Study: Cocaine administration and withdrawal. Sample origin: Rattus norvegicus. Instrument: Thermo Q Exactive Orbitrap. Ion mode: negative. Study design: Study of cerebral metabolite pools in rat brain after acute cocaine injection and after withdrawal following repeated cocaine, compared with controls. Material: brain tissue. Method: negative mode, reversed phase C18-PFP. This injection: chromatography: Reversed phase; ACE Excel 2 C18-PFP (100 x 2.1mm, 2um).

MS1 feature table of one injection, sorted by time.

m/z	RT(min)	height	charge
817.0	0.65	2.3e4	-
383.1	0.65	2.3e4	-
779.0	0.65	2.3e4	-
954.2	0.65	2.3e4	-
939.2	0.65	2.3e4	-
916.7	0.65	2.3e4	-
700.8	0.65	2.3e4	-
765.8	0.65	2.3e4	1
513.5	0.65	2.3e4	-
878.8	0.65	2.2e4	1
703.8	0.65	2.2e4	-
544.8	0.65	2.2e4	-
742.1	0.65	2.2e4	-
850.3	0.65	2.2e4	-
768.8	0.65	2.2e4	-
627.0	0.65	2.2e4	-
675.9	0.65	2.1e4	-
570.9	0.65	2.1e4	-
588.9	0.65	2.1e4	-
556.9	0.65	2.1e4	-
579.9	0.65	2.1e4	-
433.0	0.65	2.0e4	-
754.5	0.65	2.0e4	-
582.5	0.65	2.0e4	-
800.0	0.65	2.0e4	-
835.5	0.65	2.0e4	-
615.8	0.65	2.0e4	-
729.9	0.65	2.0e4	-
458.0	0.65	2.0e4	-
657.8	0.65	1.9e4	-
733.8	0.65	1.9e4	-
910.1	0.65	1.9e4	-
648.7	0.65	1.9e4	-
316.1	0.65	1.9e4	-
642.8	0.65	1.9e4	-
745.9	0.65	1.9e4	-
998.3	0.65	1.9e4	-
494.9	0.65	1.8e4	-
718.1	0.65	1.8e4	-
767.9	0.65	1.8e4	-
